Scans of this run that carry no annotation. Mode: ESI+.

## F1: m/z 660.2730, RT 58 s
m/z,INTENSITY
246.1336,100
228.1218,27
97.0281,27
200.1264,22
115.0406,20
218.1419,15
247.1318,14
264.1490,9
211.0644,8
133.0504,6
614.2437,6
360.1613,6
304.1109,5
210.1119,5
85.0281,5
428.7109,5
396.1867,4
245.8374,4
337.0635,4
97.0502,4
230.0747,4
189.0856,4

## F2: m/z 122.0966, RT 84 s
m/z,INTENSITY
105.0700,100
79.0538,81
77.0390,79
103.0542,63
95.0532,19
105.0462,17
106.0734,11
82.0351,8
97.9526,7
91.0564,7
84.9579,7
78.9859,7
106.0468,6
81.9375,5

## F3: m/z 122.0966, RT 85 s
m/z,INTENSITY
105.0703,100
79.0550,65
103.0534,51
77.0392,44
105.0446,16
106.0731,15
104.0578,13
95.0472,12
99.9461,10
96.9976,9
80.0571,7
78.9841,4
81.9326,4

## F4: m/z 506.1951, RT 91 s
m/z,INTENSITY
318.1295,100
205.0823,20
86.0611,17
143.0785,16
189.0882,14
113.0696,14
242.1149,14
171.0807,13
186.0882,13
380.1753,13
373.0623,11
148.0730,10
340.0678,10
418.1333,10
174.8967,10
319.1331,10
148.0568,10
153.0669,10
97.0747,9
262.0738,9
484.1577,9
328.1601,9

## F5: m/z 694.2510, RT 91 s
m/z,INTENSITY
280.1189,100
522.0648,12
434.1614,11
235.0790,11
198.1245,10
473.2182,10
370.1605,10
402.1705,10
187.1052,10
397.1241,10
555.1813,10
408.1851,10
517.4003,10
464.1711,9
234.1098,9
513.8892,9
544.2060,9
387.0135,9
413.1091,9
535.1189,9
674.2592,9
533.1877,8

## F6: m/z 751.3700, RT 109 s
m/z,INTENSITY
751.3758,100
244.1679,30
301.1888,21
380.1603,16
283.1045,16
226.0825,15
221.1232,15
192.0693,14
729.9515,14
749.8349,13
568.2167,13
452.1632,12
569.9948,12
147.1081,12
215.0397,12
283.1368,12
155.0797,11
101.1067,11
434.1139,11
705.9776,11
198.1222,10
469.2816,10

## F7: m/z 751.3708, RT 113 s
m/z,INTENSITY
751.3743,100
301.1895,43
526.3043,27
508.2076,22
465.0138,19
540.0005,18
244.1725,17
302.1967,15
416.1383,14
373.6973,14
266.9469,14
523.2711,14
141.1057,13
173.0495,13
147.1098,13
227.1226,12
127.0899,12
226.1487,12
512.0615,11
490.5647,11
189.0926,11
447.4049,11

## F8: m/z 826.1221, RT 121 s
m/z,INTENSITY
622.0282,100
188.0710,32
205.1000,14
623.0376,8
444.2693,4
553.6022,4
624.0319,4
341.7024,4
634.4599,4
206.0658,4
538.6077,4
580.1941,4
386.0120,4
657.3004,4
234.1062,4
374.8994,4
118.0680,4
528.0791,4
645.0131,4
562.7211,3
587.1696,3
281.1725,3

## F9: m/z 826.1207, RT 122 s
m/z,INTENSITY
622.0280,100
188.0700,45
623.0349,18
205.0955,16
146.0609,5
624.0270,4

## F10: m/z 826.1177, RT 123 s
m/z,INTENSITY
622.0298,100
188.0711,37
623.0335,14
205.0954,11
189.0722,4

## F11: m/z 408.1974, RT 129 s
m/z,INTENSITY
188.0708,100
146.0635,41
205.0958,29
245.1110,25
293.0617,22
279.1292,18
173.0578,17
189.0777,17
173.0964,15
273.0804,15
223.0698,14
110.0716,14
226.1260,14
141.0994,13
346.1761,13
216.0988,13
159.0957,13
347.0438,13
274.9750,13
320.1215,13
144.0820,12
231.1217,12

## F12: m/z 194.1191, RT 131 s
m/z,INTENSITY
135.0458,100
107.0503,39
91.0534,11
117.0595,10
136.0563,8
98.0628,7
116.9776,6
161.9142,6
99.9234,6
148.0879,6
170.9135,6
86.9756,5
86.9414,5
178.9120,5
92.0565,5
133.0640,5
82.9381,5
116.9088,5
147.9540,5
169.0360,4
146.9805,4
168.9509,4

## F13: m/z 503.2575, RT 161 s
m/z,INTENSITY
188.0721,100
146.0591,22
230.1140,19
86.0955,19
129.1012,18
205.0954,16
183.1486,15
84.0798,15
215.1381,15
159.0902,12
212.1390,12
341.1834,12
415.2414,11
206.1019,11
468.2447,11
258.1450,10
136.0728,9
272.1579,9
389.1827,9
468.2760,9
197.1338,9
231.1192,8

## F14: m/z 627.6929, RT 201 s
m/z,INTENSITY
624.0359,100
292.1288,65
86.0980,34
231.1679,25
195.0825,23
129.1055,22
181.0951,21
625.0285,20
453.2362,20
283.2303,19
421.1653,19
136.0763,19
197.1324,19
211.1436,19
295.0944,16
258.1074,15
258.8882,14
275.1030,14
227.1004,13
492.7824,13
569.7054,13
302.1606,13

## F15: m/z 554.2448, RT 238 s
m/z,INTENSITY
554.2446,100
536.2375,10
537.2377,7
519.2228,2
395.2523,2
538.2579,2
501.2435,2
194.9386,1
502.2736,1
199.1478,1
363.1668,1
396.9444,1
552.2335,1
434.9893,1
501.2036,1
535.2657,1
548.2883,1
302.8108,1
238.1204,1
362.1095,1
314.8412,1
391.0593,1

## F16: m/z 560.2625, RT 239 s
m/z,INTENSITY
560.2651,100
554.2416,4
558.2421,3
557.2522,2
425.0477,2
474.6942,2
558.1470,2
162.0918,2
226.1139,2
149.0078,1
506.2573,1
516.1904,1
340.2606,1
315.9716,1
337.2372,1
337.9390,1
199.9017,1
216.9607,1
417.2313,1
524.2331,1
468.7758,1
452.1888,1

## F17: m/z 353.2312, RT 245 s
m/z,INTENSITY
353.2283,100
213.1690,15
203.0059,15
161.1375,14
199.0333,13
209.1415,12
269.1011,11
84.9607,10
214.9267,10
221.1368,10
169.1028,9
348.8568,9
253.0841,9
299.0209,9
351.1802,9
125.0212,9
234.1503,9
268.9555,8
281.0507,8
143.0827,8
289.0374,8
121.1008,8

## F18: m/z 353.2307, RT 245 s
m/z,INTENSITY
353.2299,100
145.0946,12
273.1920,12
241.1672,11
183.1131,11
216.1261,11
256.1122,11
118.9959,11
297.9118,11
306.9694,11
166.0834,10
225.1670,10
236.9101,10
248.0887,10
128.9529,9
143.0861,9
164.1525,9
133.0982,9
248.1092,9
286.1833,9
215.1800,9
227.1380,9

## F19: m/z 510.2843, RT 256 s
m/z,INTENSITY
510.2793,100
428.2551,19
118.0019,16
492.2662,14
474.2508,13
238.0957,12
367.1281,11
227.1720,10
355.0944,10
464.9141,10
128.9530,10
97.0251,9
421.7472,9
150.8940,9
178.9757,9
297.0808,9
306.8336,9
497.0170,9
353.7850,8
246.8974,8
401.9229,7
332.1244,6

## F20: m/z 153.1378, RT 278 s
m/z,INTENSITY
153.1373,100
111.0947,17
117.0383,15
80.0518,11
96.0450,9
120.0942,9
135.0332,8
92.8988,7
114.0417,6
90.9030,5

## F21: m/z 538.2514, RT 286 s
m/z,INTENSITY
538.2509,100
184.0753,35
520.2394,19
521.2323,11
163.0777,9
269.0073,9
97.9964,9
115.0076,7
500.1909,7
368.9623,7
481.1221,7
503.2283,7
256.9027,7
162.9336,7
174.9724,6
285.9991,6
379.1982,6
117.9945,6
465.2401,6
110.0694,5
491.2297,5
502.2202,5

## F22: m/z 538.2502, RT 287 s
m/z,INTENSITY
538.2502,100
184.0726,22
520.2375,18
502.2247,17
518.3257,10
512.2974,9
417.5010,8
521.2595,8
259.0805,7
336.8784,7
528.8672,6
84.9593,6
120.9848,5
193.8956,5
260.1089,5
426.9723,5
434.9687,5
185.0716,4
302.8522,4
139.0917,4
240.8811,4
522.2498,4

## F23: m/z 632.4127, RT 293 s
m/z,INTENSITY
355.2640,100
356.2680,32
465.2524,30
373.2738,20
447.2428,16
431.2757,14
466.2572,8
374.2781,7
448.2450,6
357.2692,6
337.2533,5
483.2683,5
432.2787,5
410.2586,3

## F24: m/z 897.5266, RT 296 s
m/z,INTENSITY
489.2333,100
491.2357,32
490.2372,28
453.2590,13
431.2789,11
454.2625,10
80.9469,8
492.2364,8
433.2845,8
861.5623,7
432.2801,6
465.2648,6
856.5503,5
136.0746,5
855.5046,4
894.4240,3
355.2644,3
493.2326,3
506.2835,3
235.0952,3

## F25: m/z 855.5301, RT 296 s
m/z,INTENSITY
855.5305,100
465.2554,68
447.2480,30
448.2515,17
431.2748,13
466.2505,7
468.2592,7
575.2844,7
167.1098,7
432.2758,7
766.0430,6
449.2434,6
354.8720,6
86.0982,6
365.1830,6
505.1863,6
173.1278,5
340.1784,5
197.1026,5
433.2780,5
777.2623,5
853.9135,5

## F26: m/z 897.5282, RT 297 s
m/z,INTENSITY
489.2347,100
490.2404,39
491.2345,30
453.2570,20
492.2346,10
454.2656,9
861.5269,6
80.9470,6
355.2613,6
855.5281,6
202.1298,5
877.5135,4
651.3867,4
488.2763,4
507.2862,4
699.2433,4
289.1318,4
747.3577,4
276.1599,3
690.1990,3
102.0554,3
590.2462,3

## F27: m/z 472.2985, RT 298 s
m/z,INTENSITY
431.2740,100
355.2648,46
472.3001,31
356.2574,16
432.2739,15
465.2581,15
433.2767,11
419.2314,11
191.1414,8
199.1473,8
323.1660,8
447.2373,7
437.0439,7
363.2099,6
259.1708,6
393.9167,6
192.9091,6
355.0048,6
373.1292,6
157.1023,6
226.0821,6
269.1006,6

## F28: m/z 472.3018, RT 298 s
m/z,INTENSITY
431.2787,100
472.2994,51
355.2667,15
432.2753,12
285.0572,11
447.2525,10
312.7263,10
107.0857,10
165.1014,9
105.0742,9
399.2313,9
419.2314,9
454.2355,9
449.2737,8
132.9939,8
329.0530,8
411.0887,8
351.9639,8
381.2198,8
465.2523,8
149.1348,8
149.0085,7

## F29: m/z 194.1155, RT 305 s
m/z,INTENSITY
107.0492,100
135.0437,96
136.0468,38
169.9574,14
120.0819,13
155.9679,11
91.0560,11
106.0288,10
116.9308,10
84.9569,9
141.9714,9
149.1136,9
179.0834,9
176.9018,8
188.9206,8
165.0072,7
172.9554,7
178.0733,6

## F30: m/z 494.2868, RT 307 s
m/z,INTENSITY
494.2855,100
453.2739,16
426.2550,11
460.1537,10
363.8534,10
418.0865,10
405.8091,9
128.9590,9
189.1294,9
174.9594,9
177.0538,9
119.9994,8
355.2546,8
465.2634,8
288.9430,8
411.2295,8
328.1632,8
491.2939,8
353.9362,8
362.1324,7
293.0670,7
471.1947,7

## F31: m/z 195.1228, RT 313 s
m/z,INTENSITY
135.0439,100
107.0486,57
151.0685,15
98.0588,14
108.0526,11
134.0633,9
180.9097,8
91.0229,8
185.9171,8
120.0806,7
136.0443,6
131.9300,6
191.0357,6
107.0735,6
128.9530,6
88.9491,6
195.1216,6
109.9525,5
90.9456,5
126.9646,5
171.9754,4

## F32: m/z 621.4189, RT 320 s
m/z,INTENSITY
540.0066,100
477.9899,54
558.0170,40
393.9668,36
541.0029,20
475.9967,19
413.9788,15
415.9734,14
331.9542,13
353.9569,9
455.9819,8
414.9769,8
559.0195,8
395.9668,7
274.9338,7
287.9489,7
309.9531,7
416.9558,6
478.9936,6
351.9597,6
333.9536,6
186.9677,5

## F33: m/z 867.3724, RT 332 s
m/z,INTENSITY
453.1680,100
454.1726,29
455.1636,12
437.1875,5

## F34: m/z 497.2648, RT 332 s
m/z,INTENSITY
437.1923,100
438.1934,37
161.0099,18
143.0004,16
289.0768,14
439.1993,13
83.0598,12
124.9922,11
203.0192,9
471.1708,9
288.8412,8
383.2138,8
233.0503,8
158.9603,7
313.0770,7
116.9869,7
390.1564,7
259.0956,6
268.9207,6
268.9998,6
277.0713,6
170.9831,6

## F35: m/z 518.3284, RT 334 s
m/z,INTENSITY
184.0741,100
124.9992,14
80.9515,10
265.0108,9
128.9503,9
308.9688,8
79.0529,8
356.7723,8
446.8004,8
249.8489,7
225.0174,7
337.2665,7
342.8356,7
262.9152,6
296.1537,6
351.2240,6
465.1309,6
99.9858,6
119.0872,6
363.9702,6
421.2393,6
244.8486,6

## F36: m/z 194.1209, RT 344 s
m/z,INTENSITY
135.0449,100
107.0492,60
194.1178,42
85.9431,7
136.9319,7
95.0849,7
108.0538,6
117.0312,6
135.1079,6
136.0481,5
95.0491,4
119.0845,4

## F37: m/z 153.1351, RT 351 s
m/z,INTENSITY
110.0951,100
123.0926,63
125.1050,63
137.1111,63
138.1195,57
97.9851,51
127.0507,40

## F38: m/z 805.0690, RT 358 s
m/z,INTENSITY
415.2824,100
416.2856,22
433.2924,16
357.2791,4
434.2969,4

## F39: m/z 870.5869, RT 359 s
m/z,INTENSITY
337.2766,100
478.2927,85
475.2403,46
460.2824,35
338.2777,31
479.2937,28
474.2464,23
473.2373,21
82.9451,11
306.2757,8
417.2379,8
461.2856,7
476.2343,7
173.0181,6
307.2842,6
654.3314,6
392.0876,6
456.2043,6
475.7930,6
676.3790,6
263.2567,5
476.2843,5

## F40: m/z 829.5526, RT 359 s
m/z,INTENSITY
437.2639,100
829.5552,35
437.1935,30
438.2753,19
438.1973,14
775.5278,6
435.2550,5
634.4234,4
627.9100,4
415.1871,4
439.2814,4
456.2602,4
523.2515,3
792.9974,3
809.5939,3

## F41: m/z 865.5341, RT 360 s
m/z,INTENSITY
473.2434,100
437.2606,45
475.2440,37
478.2883,35
438.2673,24
337.2729,23
357.2770,15
474.2452,14
80.9501,12
825.5385,11
477.2432,11
823.5375,8
476.2403,8
471.2330,7
407.1118,7
286.1818,6
207.1368,6
415.3011,6
473.5351,6
431.2488,5
529.1871,5
625.0060,5

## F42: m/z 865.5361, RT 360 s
m/z,INTENSITY
473.2393,100
475.2365,27
474.2442,18
437.2662,14
80.9473,10
337.2769,10
438.2679,9
357.2796,8
476.2504,7
478.3026,6
585.3021,6
129.1109,6
505.2576,5
824.5228,5
84.0451,5
495.2285,5
805.5007,4
819.3114,4
467.2700,4
475.7911,4
477.2386,4
823.5365,4

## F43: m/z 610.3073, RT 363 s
m/z,INTENSITY
483.2487,100
104.1076,60
542.3237,53
484.2491,22
86.0954,14
543.3156,13
107.0830,12
410.1932,11
214.9807,10
337.2811,10
226.9530,10
342.2034,10
413.1976,9
518.2523,9
222.9148,9
293.1313,9
483.3279,9
527.0198,9
146.9811,8
338.2786,8
339.2004,8
291.9794,8

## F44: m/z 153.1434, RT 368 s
m/z,INTENSITY
98.0851,100
96.0781,78
125.1080,51
85.0413,45
94.0654,35
111.0959,26

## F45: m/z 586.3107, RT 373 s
m/z,INTENSITY
459.2495,100
518.3181,31
104.1071,27
460.2517,14
86.0956,9
146.9828,7
519.3292,7
437.2245,5
313.2671,5
459.1903,5
284.0183,5
314.2722,5
478.3247,4
244.8488,4
582.5425,4
393.9779,4
438.2183,4
286.9757,4
400.7863,4
453.2565,3
514.2485,3
176.9983,3

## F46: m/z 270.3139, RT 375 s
m/z,INTENSITY
270.3152,100
186.2203,71
185.2144,9
191.0890,9
225.0426,8
85.1018,8
183.0275,7
228.0928,6
184.2095,6
207.0950,5
224.9064,5
238.9115,5

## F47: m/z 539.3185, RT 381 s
m/z,INTENSITY
539.3191,100
200.9536,11
283.2645,7
340.3285,5
475.3088,3
128.9535,3
537.2517,3
224.9082,3
122.0983,3
467.8241,3
389.0028,3
493.3666,3
260.1747,3
279.1172,3
184.8939,2
249.1575,2
259.0796,2
104.1019,2
86.0965,2
304.1866,2
210.9250,2
293.2061,2

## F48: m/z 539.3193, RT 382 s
m/z,INTENSITY
539.3201,100
200.9543,18
128.9556,9
259.1432,5
340.3189,5
371.2064,5
107.9675,4
537.3270,4
223.0492,4
115.9656,3
146.9823,3
435.2175,3
264.9505,3
355.7681,3
477.2240,3
90.9778,3
226.9528,3
168.0826,3
437.2751,3
483.2359,3
536.4694,3
269.1913,3

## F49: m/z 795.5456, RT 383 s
m/z,INTENSITY
795.5367,100
401.2234,14
615.5585,13
90.9755,13
184.0685,12
503.1087,12
436.2576,11
677.2913,11
696.0200,11
685.1179,11
753.3795,10
268.1502,10
446.9019,10
606.0359,10
409.3595,9
391.0236,9
236.9233,9
518.3259,9
226.9516,9
527.1621,9
323.1677,8
599.1569,8

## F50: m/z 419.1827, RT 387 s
m/z,INTENSITY
419.1814,100
157.0885,8
374.2817,7
400.0794,6
203.0427,6
321.1510,6
322.1425,6
182.9609,5
163.9927,5
83.0621,5
100.9392,5
416.2731,5
146.9857,5
77.0193,5
166.1261,5
226.9538,4
131.0080,4
136.0813,4
128.9533,3
360.3166,3

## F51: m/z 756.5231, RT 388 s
m/z,INTENSITY
419.1830,100
226.9523,21
421.2263,15
350.1101,9
420.1862,9
341.2169,9
754.2853,7
553.0654,7
378.2411,7
456.7851,7
350.8740,7
423.3046,7
218.9219,6
717.0381,6
80.9499,6
158.9618,6
255.0170,6
200.9468,6
422.2446,6
162.9077,6
280.9195,6
310.9357,6

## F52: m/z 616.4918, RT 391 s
m/z,INTENSITY
279.1576,100
540.0085,30
280.1645,17
393.9774,14
320.1844,8
305.2472,8
475.9998,8
360.3248,7
558.0167,7
415.2078,7
541.0286,7
478.0061,6
361.3284,6
226.9512,6
245.9315,6
441.2392,6
280.8900,5
281.1599,5
282.8496,5
227.7884,5
287.1275,4
352.0263,4

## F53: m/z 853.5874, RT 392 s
m/z,INTENSITY
853.5862,100
226.9507,32
242.9358,16
851.5497,10
380.9240,9
670.6141,8
388.8678,8
380.8229,8
456.8320,7
200.9475,7
410.8365,7
753.5701,7
264.2769,6
584.7828,6
743.2697,6
448.8576,6
392.3149,6
644.0114,6
679.2122,6
746.1915,6
345.1608,6
582.8815,6

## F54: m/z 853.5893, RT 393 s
m/z,INTENSITY
853.5836,100
378.9129,27
226.9518,25
158.9627,19
310.9241,18
851.5764,17
446.8889,16
82.9473,15
419.0609,14
306.8997,14
151.1102,14
357.2473,13
642.7026,13
726.5393,12
299.0859,12
400.8692,12
667.5067,12
90.9778,11
616.8904,11
92.9812,10
516.8104,10
796.6187,9

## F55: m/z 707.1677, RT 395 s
m/z,INTENSITY
184.0732,100
707.1708,87
185.0772,20
158.9660,17
225.0466,12
264.9414,12
226.9530,11
540.1512,11
691.5050,11
313.1013,11
357.3185,10
128.9547,10
306.9419,10
252.8849,10
261.9171,10
349.1601,10
647.0420,9
377.2437,9
524.2124,9
118.9634,9
442.8988,9
672.3868,9

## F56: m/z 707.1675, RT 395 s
m/z,INTENSITY
707.1692,100
184.0757,63
226.9528,20
458.8100,12
703.4648,11
310.9511,10
184.8939,10
161.0200,9
600.8810,9
125.0001,9
83.0614,8
607.2710,8
253.1232,8
457.0301,8
302.8943,8
306.9044,8
456.8148,8
437.2827,7
203.9626,7
158.9659,7
302.8263,7
518.8729,6

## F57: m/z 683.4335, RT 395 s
m/z,INTENSITY
683.4309,100
341.2068,12
128.9552,8
104.1068,7
218.9191,7
511.0888,6
313.8714,6
539.8513,6
158.9651,5
530.8820,5
82.9442,5
498.8553,5
199.0992,5
326.8965,5
435.0202,5
680.5180,5
400.7467,4
488.7900,4
133.0857,4
174.9620,4
226.9953,4
355.0858,4

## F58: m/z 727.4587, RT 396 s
m/z,INTENSITY
727.4587,100
146.9825,31
184.0744,21
544.5045,14
388.8577,14
403.3351,14
724.4871,13
128.9531,13
320.8614,13
455.2130,13
307.8979,12
90.9753,11
187.8893,11
542.9890,11
657.4870,10
190.9251,10
253.8681,10
237.1173,9
285.0335,9
542.5062,9
695.9143,9
326.8208,9

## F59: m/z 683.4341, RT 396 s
m/z,INTENSITY
683.4316,100
345.2380,9
226.9559,8
216.1017,8
174.9531,7
344.8694,6
439.1907,6
388.8575,6
205.0451,6
226.0412,6
348.2104,6
356.0753,6
546.3699,5
662.2367,5
369.0461,5
413.2324,5
226.8811,5
469.0895,5
648.4273,5
336.8603,5
584.0942,5
274.8552,4

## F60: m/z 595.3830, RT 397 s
m/z,INTENSITY
595.3815,100
200.9549,11
252.8772,10
244.7355,8
128.9553,8
226.9576,7
181.0827,6
153.0499,5
312.3297,5
403.0011,5
253.8638,5
592.4980,5
390.8680,5
206.0891,5
135.1163,4
199.0883,4
157.0770,4
310.3099,4
562.8129,4
316.9843,4
321.8744,4
342.3029,4

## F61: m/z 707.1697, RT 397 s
m/z,INTENSITY
707.1669,100
184.0752,40
200.9558,11
226.9494,8
200.9284,6
88.9931,6
158.9647,6
364.8757,6
242.9347,5
336.9329,5
666.8602,5
227.9507,5
347.7946,5
546.7910,5
104.1110,4
185.0739,4
438.3025,4
90.9769,4
272.9097,4
128.9555,4
310.9271,4
269.8302,4

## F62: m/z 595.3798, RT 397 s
m/z,INTENSITY
595.3790,100
200.9575,22
184.8922,21
252.8790,19
311.3015,16
190.9215,12
200.1113,12
312.3279,11
412.8131,9
460.3536,9
213.0607,9
409.1180,9
212.9187,8
382.3377,8
409.0888,8
592.4167,8
256.9993,7
579.1835,7
323.1543,6
396.3475,6
526.2899,6
530.3626,6

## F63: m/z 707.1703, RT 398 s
m/z,INTENSITY
707.1707,100
184.0733,47
226.9502,10
184.8901,9
174.9587,5
200.9539,5
598.9684,4
477.1741,4
186.0809,4
224.0658,4
419.0225,4
185.0804,4
692.5734,4
507.1177,4
439.1384,4
392.8394,4
242.9430,4
299.0486,4
404.9129,3
90.9777,3
439.1763,3
347.1252,3

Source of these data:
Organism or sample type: Gardnerella vaginalis
Instrument: maXis
Study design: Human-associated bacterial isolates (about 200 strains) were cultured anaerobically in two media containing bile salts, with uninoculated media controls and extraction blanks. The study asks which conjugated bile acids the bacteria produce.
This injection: method: polar C18 reverse phase, positive ESI, maXis Q-ToF; time: 72 h anaerobic incubation; extract: methanol; strain: Gardnerella vaginalis JCP8017A; medium: fecal culture medium with bile salts; material: bacterial culture
Title: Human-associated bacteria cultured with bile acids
